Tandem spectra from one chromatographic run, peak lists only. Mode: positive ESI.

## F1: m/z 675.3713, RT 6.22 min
121.1015 65
145.0544 58
239.2531 66
262.2444 65
264.2433 55
278.2153 58
293.0718 78
313.2831 66
337.2716 100
346.1528 65
346.6695 61
357.6556 86
364.9455 58
383.1707 58
443.1041 65
509.1405 58
526.7325 57
565.7158 64

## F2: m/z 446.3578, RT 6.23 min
121.0073 9
151.0865 11
161.1013 13
167.0667 9
221.1178 10
231.1797 9
236.1499 100
237.1463 12
237.1919 11
267.1240 13
321.8519 12
396.8365 9
403.1296 12
407.2079 9
411.0887 11
414.9556 11
428.3388 24
429.3500 10

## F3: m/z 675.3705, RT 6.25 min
135.0061 78
179.1819 77
255.2367 75
298.2223 67
313.2762 92
332.2740 98
337.2703 67
392.3140 67
431.1992 73
437.1461 87
452.0900 97
462.0766 87
500.3411 92
517.7636 80
524.3101 85
531.1729 100
595.2911 73
672.4995 77

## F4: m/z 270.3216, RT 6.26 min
98.9806 11
119.0840 7
127.1097 5
132.0005 6
136.9294 13
137.0977 5
142.0494 7
156.1752 24
158.1905 100
158.9311 6
159.1943 13
168.0999 5
173.0830 5
185.1152 6
191.0876 6
194.9337 6
210.0001 5
238.0694 5

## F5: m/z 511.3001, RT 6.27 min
100.0223 59
104.1064 67
122.1397 66
132.1011 63
163.1231 83
163.1489 100
176.0968 71
184.7823 55
221.0112 57
236.1478 74
264.1365 74
277.1242 58
282.0732 72
297.1723 63
303.1885 79
337.2935 59
351.0692 86
472.3952 57

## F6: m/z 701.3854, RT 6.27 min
179.1232 100
210.0779 79
239.2500 70
241.0729 63
274.8857 65
334.1646 74
351.9050 65
357.1552 65
380.7668 68
423.7632 79
431.1659 68
541.7428 74
543.1705 61
556.9310 65
564.3060 93
565.0106 61
565.2946 93
630.0028 75

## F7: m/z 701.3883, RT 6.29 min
112.0876 98
223.0959 85
279.1818 87
287.2571 94
289.1662 85
328.9564 100
339.1928 96
387.2091 91
423.5168 94
437.2867 94
464.2473 96
506.8924 89
533.1691 89
535.0780 94
563.1946 94
567.1502 89
570.5110 87
690.7050 94

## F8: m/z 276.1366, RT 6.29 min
105.0719 25
112.9934 37
121.1057 28
125.0602 27
130.9987 100
133.1002 29
137.0649 26
142.1228 28
156.0375 29
161.0278 26
173.0266 28
190.0899 27
194.1367 28
203.0213 36
217.0530 42
234.9485 44
240.0939 27
272.0778 27

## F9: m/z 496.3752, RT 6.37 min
119.0839 17
131.0075 17
214.9228 20
236.1494 100
237.1581 20
264.1362 19
269.1411 17
278.1486 17
294.1796 22
311.0709 19
313.2898 18
316.1958 21
335.0671 18
347.1752 19
403.1851 23
475.4008 22
478.3484 24
493.3993 24

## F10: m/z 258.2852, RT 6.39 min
97.0744 22
105.0705 24
112.9892 22
133.0955 20
149.0941 20
156.0882 22
167.9758 20
171.1032 85
172.1140 56
181.0084 21
182.9791 26
185.1212 26
214.0861 22
216.9425 20
218.9504 24
254.1882 24
256.2109 100
256.2993 34

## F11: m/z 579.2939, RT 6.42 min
143.0833 12
151.0768 13
211.1468 12
249.0059 22
249.0332 12
263.0897 12
301.1469 21
301.1771 41
303.1992 12
341.0584 17
347.1573 12
351.2522 19
353.2651 100
354.2784 16
374.9638 12
406.4334 12
492.1170 12
577.3561 17

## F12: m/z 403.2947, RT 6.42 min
105.0646 36
115.0957 38
131.0807 34
143.0047 41
156.0339 38
169.1001 37
183.0658 34
213.1761 43
219.0199 35
226.1419 34
277.1410 38
289.1570 40
312.2450 38
328.1635 35
335.1507 100
337.3779 39
346.2494 34
401.2243 35

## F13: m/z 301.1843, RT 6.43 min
104.9993 38
105.0700 69
116.0328 40
118.9277 37
123.0145 40
130.0526 43
131.0031 58
137.0767 36
140.1463 43
148.0609 37
164.9818 41
199.0371 41
212.2339 98
223.0754 36
234.0525 56
279.0878 41
295.9341 45
297.0993 100

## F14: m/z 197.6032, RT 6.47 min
107.0547 41
108.0475 29
116.0476 34
116.9779 31
138.9535 55
140.9626 30
145.0706 38
147.0333 29
147.0734 35
153.0769 31
154.0116 36
154.0363 35
156.0813 36
156.9603 100
158.9671 55
163.0902 40
165.0813 31
174.9726 62

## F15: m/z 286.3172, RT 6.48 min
109.0221 59
109.1064 70
117.0727 87
125.0938 47
131.0021 100
133.0980 46
136.9323 47
141.0690 53
142.0162 52
143.9988 66
149.0133 47
150.9935 55
196.1248 65
198.0415 59
211.1148 62
233.0992 51
236.0162 47
269.9157 54

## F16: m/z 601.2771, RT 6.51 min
113.0972 62
209.1241 70
214.7859 83
250.1806 62
263.1378 62
268.9617 62
275.0506 64
278.2099 100
285.1699 62
293.0628 65
317.1736 64
319.1189 64
335.2787 75
352.2260 68
363.1860 64
513.2939 67
537.3153 90
564.2632 71

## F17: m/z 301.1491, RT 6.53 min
89.0715 42
100.9881 48
125.0004 100
129.0672 49
132.9948 47
136.9310 52
147.9714 60
154.9642 41
163.0752 51
164.9231 49
177.9903 45
180.9578 45
184.0688 45
209.0523 49
238.0019 46
242.0629 46
282.2870 45
299.3438 70

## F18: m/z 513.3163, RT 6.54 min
95.0867 58
104.1039 93
104.1201 69
135.1194 58
139.1116 66
159.1194 69
185.0395 53
224.0039 53
246.0177 53
261.2174 100
277.1442 62
319.2152 56
374.1278 58
385.0666 56
394.9754 55
461.2170 52
462.9026 57
467.2419 85

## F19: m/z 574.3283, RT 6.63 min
98.9829 31
117.0706 32
123.1139 25
147.1288 24
155.0216 24
173.0190 44
184.0759 32
195.1394 25
203.1837 28
209.1386 26
215.1768 31
297.2549 30
313.2702 40
315.2642 31
335.1514 28
389.3034 100
390.3108 70
402.3042 31

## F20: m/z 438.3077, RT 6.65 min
86.0526 5
137.1653 5
140.1463 5
149.0599 31
150.0656 7
155.0100 7
166.0868 8
185.0373 15
195.0559 5
266.2836 100
267.2851 34
267.3232 5
268.2910 5
284.2916 22
285.2942 15
353.2203 5
364.2636 14
408.1722 9

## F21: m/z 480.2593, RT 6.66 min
157.0797 17
225.0286 80
226.0287 33
227.0204 29
227.0884 16
245.1100 16
278.2079 100
279.2148 26
282.0594 15
339.3049 15
344.1856 16
360.9830 17
370.8894 25
380.0718 16
395.2877 15
464.2380 19
478.2751 23
480.2640 23

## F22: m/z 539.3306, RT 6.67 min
82.9553 59
132.0989 100
135.0963 55
147.0818 57
161.0974 54
203.1720 54
263.2090 60
285.2171 55
305.0942 57
309.1682 54
323.1458 60
379.6570 57
383.2760 69
393.2606 62
434.7150 57
457.2903 81
501.7443 68
537.3880 56

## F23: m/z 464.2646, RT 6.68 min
113.0021 49
113.0635 53
121.1016 55
193.0792 47
209.0141 68
235.1283 54
267.1469 53
278.2107 100
309.6968 45
358.9178 50
368.2343 52
389.4532 43
392.8502 44
409.7100 49
419.2511 75
435.2297 46
446.2352 88
462.2405 49

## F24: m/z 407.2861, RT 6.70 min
107.0447 33
148.1122 34
161.0865 48
161.9110 38
163.0298 36
163.1086 34
175.1029 37
201.1265 46
221.1568 34
246.1774 39
277.1448 34
295.1342 41
317.0114 39
317.1898 43
326.1265 44
339.2125 34
389.2687 100
405.2511 37

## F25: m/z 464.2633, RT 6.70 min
68.0425 34
107.0818 30
136.9652 29
166.0865 35
207.0130 36
212.1200 33
239.0875 35
254.1129 33
322.8640 30
347.7255 41
374.2480 37
407.2611 39
419.2531 100
420.2597 35
424.2437 29
425.1707 30
439.1591 34
448.2305 31

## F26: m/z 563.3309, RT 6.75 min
104.1073 100
133.0245 20
140.0708 20
147.1178 24
162.9429 20
169.1050 27
176.1203 20
203.1803 21
207.0969 20
278.2051 23
293.2283 20
295.1810 20
339.2809 40
344.3552 20
363.2476 29
423.1115 21
445.2588 28
461.2311 29

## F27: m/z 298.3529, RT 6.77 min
96.9275 20
98.9780 20
107.0856 24
156.1712 23
158.1883 100
164.1341 24
169.0896 22
175.0892 22
180.9536 27
185.1070 22
186.2172 59
187.2252 49
193.0154 26
224.0603 21
227.0824 22
228.9814 20
258.2821 21
271.9205 25

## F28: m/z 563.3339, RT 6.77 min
103.0566 54
104.1068 100
123.0431 53
133.1029 51
162.9510 40
180.9524 57
253.1105 43
265.2567 46
339.2811 54
386.1801 47
389.1270 42
429.0276 42
445.2546 67
459.2440 44
461.2248 54
479.3651 42
480.2371 41
561.4005 43

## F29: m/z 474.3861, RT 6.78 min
117.0985 12
157.1021 12
158.9937 11
177.0858 13
236.1478 100
237.1541 18
237.1887 11
278.2086 16
313.2718 18
351.2704 12
367.1349 13
387.1742 12
406.1662 15
424.1891 11
444.0597 12
445.3398 12
466.3944 11
471.2165 12

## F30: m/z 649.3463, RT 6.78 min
95.0866 39
104.1044 49
124.0453 34
134.0918 34
155.0112 50
181.0889 34
204.1859 39
251.1922 36
264.1299 38
284.1691 36
313.2710 39
315.2694 50
342.9717 34
349.6533 34
389.3037 100
390.3088 69
533.2524 34
540.7886 42

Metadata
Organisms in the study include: Acropora, Porites
MS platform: maXis
Transect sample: C
Material: coral or algae tissue disc
Method: maXis qTOF positive mode
Extract: 70% methanol
Setting: Flint island
Project: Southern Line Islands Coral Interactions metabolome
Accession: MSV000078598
